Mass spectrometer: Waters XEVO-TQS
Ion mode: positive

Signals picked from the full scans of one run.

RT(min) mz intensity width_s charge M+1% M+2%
4.73 226.782 4.1e6 12 - - -
4.75 116.373 4.9e6 315 - - -
4.76 161.561 4.3e6 24 - - -
4.78 60.753 4.8e6 266 - - -
4.78 142.999 4.3e6 120 - - -
4.80 115.989 3.8e6 56 - - -
4.81 161.369 3.9e6 21 - - -
4.83 144.728 4.8e6 45 - - -
4.86 301.220 4.0e6 29 - - -
4.96 176.474 4.3e6 126 - - -
4.96 128.150 4.0e6 88 - - -
4.96 163.289 4.0e6 31 - - -
4.98 300.452 4.9e6 96 - - -
4.98 165.273 4.7e6 20 - - -
4.98 144.664 4.0e6 11 - - -
5.00 124.182 4.2e6 16 - - -
5.00 117.845 4.2e6 6 - - -
5.00 127.638 3.9e6 70 - - -
5.03 149.656 3.9e6 17 - - -
5.05 226.718 3.8e6 10 - - -
5.06 200.220 4.9e6 45 - - -
5.06 115.925 4.2e6 13 - - -
5.06 193.179 4.0e6 36 - - -
5.08 149.592 5.4e6 10 - - -
5.08 142.871 4.7e6 98 - - -
5.08 123.798 4.1e6 35 - - -
5.13 133.079 4.0e6 11 - - -
5.15 142.615 4.6e6 39 - - -
5.15 164.185 4.5e6 127 - - -
5.15 283.171 3.8e6 11 - - -
5.16 181.211 5.9e6 146 - - -
5.16 300.452 4.9e6 14 - - -
5.20 161.689 5.8e6 250 - - -
5.21 118.037 4.6e6 109 - - -
5.21 142.551 4.5e6 27 - - -
5.21 123.862 3.9e6 58 - - -
5.23 97.812 4.3e6 14 - - -
5.23 192.539 4.0e6 36 - - -
5.25 301.220 4.1e6 10 - - -
5.25 162.137 4.0e6 41 - - -
5.28 128.214 4.7e6 49 - - -
5.28 227.038 4.2e6 37 - - -
5.28 60.561 3.9e6 53 - - -
5.31 144.856 6.3e6 76 - - -
5.31 173.082 4.4e6 10 - - -
5.33 97.236 4.7e6 84 - - -
5.35 226.846 4.1e6 18 - - -
5.36 282.659 4.2e6 125 - - -
5.36 149.720 3.9e6 42 - - -
5.38 183.451 5.0e6 73 - - -
5.38 282.915 4.3e6 40 - - -
5.40 117.845 4.1e6 46 - - -
5.43 144.024 4.3e6 14 - - -
5.45 162.073 4.9e6 156 - - -
5.46 123.670 4.3e6 14 - - -
5.46 133.783 4.0e6 14 - - -
5.50 117.717 4.1e6 13 - - -
5.50 161.497 4.1e6 106 - - -
5.51 301.156 5.3e6 280 - - -
5.51 95.444 4.8e6 165 - - -
5.51 96.468 4.0e6 12 - - -
5.53 226.910 3.8e6 29 - - -
5.55 283.043 4.0e6 37 - - -
5.56 218.974 4.3e6 29 - - -
5.56 283.107 4.0e6 12 - - -
5.58 123.542 4.2e6 16 - - -
5.58 123.990 4.2e6 75 - - -
5.61 300.452 4.8e6 22 - - -
5.61 144.664 3.9e6 74 - - -
5.63 97.236 4.6e6 32 - - -
5.65 61.073 4.6e6 61 - - -
5.65 145.112 4.3e6 43 - - -
5.65 282.531 4.1e6 12 - - -
5.66 200.220 4.3e6 47 - - -
5.68 192.539 4.0e6 75 - - -
5.70 115.861 4.0e6 21 - - -
5.70 127.766 3.8e6 90 - - -
5.71 193.179 4.3e6 34 - - -
5.73 98.068 4.4e6 74 - - -
5.75 118.165 4.4e6 51 - - -
5.75 124.118 4.2e6 45 - - -
5.75 144.728 4.1e6 8 - - -
5.75 142.615 4.0e6 50 - - -
5.76 97.876 4.1e6 19 - - -
5.78 119.318 5.0e6 29 - - -
5.78 143.127 4.2e6 118 - - -
5.80 161.753 4.7e6 108 - - -
5.80 164.377 4.2e6 39 - - -
5.80 227.166 3.9e6 20 - - -
5.81 198.812 4.0e6 30 - - -
5.83 123.798 3.9e6 47 - - -
5.85 98.132 3.9e6 55 - - -
5.86 128.022 4.9e6 47 - - -
5.88 198.748 3.9e6 34 - - -
5.88 97.812 3.9e6 95 - - -
5.90 192.603 4.7e6 68 - - -
5.90 127.702 4.2e6 214 - - -
5.90 283.171 4.0e6 44 - - -
5.90 97.684 3.9e6 48 - - -
5.93 161.369 4.1e6 52 - - -
